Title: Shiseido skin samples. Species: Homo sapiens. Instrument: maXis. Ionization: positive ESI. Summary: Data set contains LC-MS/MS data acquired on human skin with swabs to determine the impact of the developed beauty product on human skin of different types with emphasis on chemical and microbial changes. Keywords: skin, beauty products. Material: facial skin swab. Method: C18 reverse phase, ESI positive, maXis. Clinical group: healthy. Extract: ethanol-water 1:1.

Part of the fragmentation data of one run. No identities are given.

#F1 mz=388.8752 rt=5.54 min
196.192 35
228.994 55
251.932 56
255.879 50
263.842 72
276.841 50
310.338 44
324.854 40
326.357 80
327.215 96
329.893 47
329.979 55
335.853 42
343.173 41
360.889 56
368.870 88
370.877 100
387.228 45

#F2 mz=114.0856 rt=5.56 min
90.949 100
93.278 10

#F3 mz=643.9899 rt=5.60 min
89.059 72
290.897 99
302.911 73
326.829 55
376.794 79
423.794 100
453.775 65
476.321 64
480.314 62
489.493 93
497.820 46
499.286 40
507.955 69
531.520 88
556.701 78
584.751 55
610.658 53
611.247 52

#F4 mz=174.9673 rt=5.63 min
133.928 100
156.962 86

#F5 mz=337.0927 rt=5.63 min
157.152 16
179.057 58
206.755 15
243.861 84
294.716 24
295.190 67
296.953 60
307.384 88
314.971 100
317.934 45
329.210 68

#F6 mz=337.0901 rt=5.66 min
254.874 64
266.942 60
275.157 65
284.872 57
292.904 89
292.936 16
318.971 66
326.915 24
329.895 100
331.927 61

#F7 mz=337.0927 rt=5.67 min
99.982 77
213.918 67
261.913 100
266.844 52
272.882 52
299.912 70
308.915 34
335.131 46

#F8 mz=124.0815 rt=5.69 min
123.088 27
123.959 26
124.038 42
124.082 100

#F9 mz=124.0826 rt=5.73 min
84.040 17
88.950 22
100.033 21
124.087 100

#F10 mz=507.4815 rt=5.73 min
281.874 25
314.855 11
321.927 22
332.377 20
334.832 15
339.261 22
358.365 19
360.808 11
360.910 10
364.879 18
385.272 16
390.843 20
430.167 22
439.061 14
440.803 12
452.762 9
456.843 16
498.491 100

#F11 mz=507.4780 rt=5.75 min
214.879 51
330.387 37
366.864 41
375.865 74
392.979 40
393.295 36
404.825 38
412.348 46
416.176 66
434.780 44
436.337 44
449.218 48
452.774 33
468.464 63
469.865 48
486.841 40
486.883 48
498.496 100

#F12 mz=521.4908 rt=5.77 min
194.882 18
250.928 27
283.898 19
345.960 28
387.841 20
404.488 22
426.793 20
470.821 33
483.776 24
489.948 20
498.503 31
499.506 21
500.481 26
501.313 20
507.501 100
508.005 58
517.499 18
519.011 21

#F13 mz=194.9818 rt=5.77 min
140.955 81
149.127 94
162.937 98
176.971 100

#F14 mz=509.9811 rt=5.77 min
250.910 33
321.938 30
332.853 23
346.866 34
386.473 29
390.877 29
424.482 40
442.466 43
446.870 41
453.965 37
470.156 34
470.806 41
474.464 34
493.994 29
498.485 82
499.007 28
507.499 100
507.806 36

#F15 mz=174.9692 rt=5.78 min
151.983 20
174.972 100

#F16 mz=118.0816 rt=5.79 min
115.501 16
118.086 100

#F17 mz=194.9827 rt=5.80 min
97.992 22
158.966 37
162.956 28
167.072 27
176.980 100
178.078 21

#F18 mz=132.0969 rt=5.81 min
86.097 100
113.974 31
118.962 24

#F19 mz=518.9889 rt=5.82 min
244.906 24
258.962 21
270.885 23
330.120 18
331.409 32
347.407 21
384.299 20
400.023 22
404.480 25
406.836 19
433.478 19
452.985 22
498.498 19
498.989 20
507.461 20
507.508 100
508.006 28
516.522 17

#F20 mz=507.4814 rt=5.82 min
245.888 57
291.024 52
303.836 57
320.921 50
322.883 47
338.839 50
340.896 56
360.965 60
380.887 89
384.864 71
400.365 47
411.941 57
453.780 53
463.241 53
485.981 70
498.500 100
498.531 50
499.000 57

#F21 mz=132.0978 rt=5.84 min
86.095 43
113.962 18
132.101 100

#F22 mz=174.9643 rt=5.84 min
119.959 77
144.964 100
152.013 77
156.958 45

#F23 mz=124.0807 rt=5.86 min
106.960 100

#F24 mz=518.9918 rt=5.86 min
185.997 28
207.922 32
241.907 25
344.342 27
355.919 23
386.448 27
395.473 30
402.930 29
415.826 30
436.368 35
442.002 27
447.036 24
452.493 36
453.942 34
469.497 35
470.804 34
498.493 100
507.490 78

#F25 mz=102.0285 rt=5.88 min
84.990 24
88.020 100
97.031 33
99.023 27

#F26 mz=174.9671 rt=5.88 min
133.999 10
156.021 52
156.956 100
163.959 54
173.070 34

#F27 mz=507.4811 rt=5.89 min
236.958 66
279.074 63
285.879 100
330.869 52
330.975 72
358.922 60
373.777 68
377.975 53
385.934 66
410.836 46
432.928 52
436.775 28
466.883 50
466.965 35
470.785 45
484.875 47
498.515 65
505.311 53

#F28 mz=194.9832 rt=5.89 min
135.043 61
176.969 100
191.039 17
194.986 72

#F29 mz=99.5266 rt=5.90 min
90.527 100
97.028 22
98.025 27

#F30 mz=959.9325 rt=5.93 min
177.115 83
193.121 94
372.219 57
507.320 37
545.735 33
692.456 100
705.537 30
714.683 57
744.990 45
806.726 51
807.603 82
809.806 97
815.708 53
834.613 64
891.674 29
893.060 49
897.969 73
909.796 56

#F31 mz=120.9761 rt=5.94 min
84.956 7
85.320 5
90.527 41
99.527 38
102.969 100
120.979 67

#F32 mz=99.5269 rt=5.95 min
79.017 75
79.517 27
88.023 30
90.525 100
97.033 24
99.530 60

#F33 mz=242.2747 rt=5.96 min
156.958 59
202.131 100
226.018 62

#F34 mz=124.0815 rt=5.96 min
88.961 12
120.093 3
124.086 100

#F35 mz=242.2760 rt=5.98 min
182.089 65
184.943 91
186.090 100
222.965 41

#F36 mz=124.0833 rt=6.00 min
88.952 16
124.086 100

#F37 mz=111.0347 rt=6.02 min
87.004 100
90.943 52
100.030 35
100.916 26
102.034 83

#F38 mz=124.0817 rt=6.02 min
83.061 54
100.033 100
106.998 64

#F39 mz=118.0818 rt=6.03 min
100.024 59
101.000 100

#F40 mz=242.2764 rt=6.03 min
181.085 81
181.162 100
196.907 57
205.032 67
205.906 40
232.934 76

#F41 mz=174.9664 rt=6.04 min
106.963 77
115.042 100
151.980 46
155.981 57
171.975 60

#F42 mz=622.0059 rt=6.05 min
245.938 47
289.995 44
290.922 42
329.965 46
342.873 40
345.827 100
360.369 47
368.830 50
389.845 69
391.967 47
413.974 89
521.830 47
530.051 43
532.428 41
539.997 44
541.000 41
550.362 43
590.755 44

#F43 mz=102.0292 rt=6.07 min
88.024 37
90.524 62
97.027 100

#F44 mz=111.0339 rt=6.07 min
79.018 56
88.023 100
97.027 94
98.031 36

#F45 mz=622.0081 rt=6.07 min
204.951 45
209.017 44
227.922 44
228.920 43
248.922 47
282.860 54
289.945 38
366.865 62
398.858 38
399.863 44
415.972 41
428.847 56
463.289 68
472.808 46
476.001 100
477.984 51
568.190 56
598.088 65

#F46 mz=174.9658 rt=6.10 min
130.037 100
164.978 88

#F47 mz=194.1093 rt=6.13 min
174.983 44
176.984 68
194.112 100

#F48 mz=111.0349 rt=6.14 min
74.928 88
82.021 100
97.966 57

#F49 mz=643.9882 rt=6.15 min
225.151 8
252.076 38
391.308 49
393.822 49
430.813 66
452.780 54
476.728 43
483.824 9
490.479 19
506.822 100
507.309 45
534.777 58
551.831 37
580.984 28
610.730 35
622.605 57
626.747 49

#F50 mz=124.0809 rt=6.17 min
111.497 100

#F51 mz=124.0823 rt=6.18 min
123.010 28
124.036 18
124.088 100

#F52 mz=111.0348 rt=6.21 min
87.002 84
92.128 76
97.025 100
99.009 14

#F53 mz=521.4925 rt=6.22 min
236.959 28
277.852 23
292.903 36
321.926 38
338.887 30
427.330 24
429.845 23
434.947 34
436.348 31
442.809 28
446.846 26
456.093 26
456.844 23
480.433 23
489.875 30
498.484 57
498.993 23
507.496 100

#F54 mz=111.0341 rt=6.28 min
88.023 43
97.025 28
98.510 77
99.507 22
99.531 100
108.516 53

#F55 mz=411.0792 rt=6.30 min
135.100 77
223.909 70
231.093 20
252.880 63
314.839 73
320.879 100
355.933 80
368.884 83
369.883 80
388.895 34
394.983 84
405.904 69
409.291 18

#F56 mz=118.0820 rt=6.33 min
118.016 12
118.028 14
118.085 100
118.296 11

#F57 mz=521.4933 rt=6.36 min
167.934 26
244.906 34
347.203 38
359.795 28
395.906 24
397.819 28
446.863 33
450.802 33
454.779 27
455.318 29
456.327 24
488.798 30
498.494 45
498.524 32
500.990 27
506.167 30
507.501 57
508.000 100

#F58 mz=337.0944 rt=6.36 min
252.880 100
296.879 89
317.380 70
329.888 12
330.927 71
334.917 56
335.178 58
335.257 46

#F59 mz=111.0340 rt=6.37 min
74.930 33
79.017 58
88.020 45
91.026 48
97.027 100
106.015 58
109.039 55

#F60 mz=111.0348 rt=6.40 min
79.014 5
88.022 100
90.947 36
96.010 24
97.025 6
100.010 18
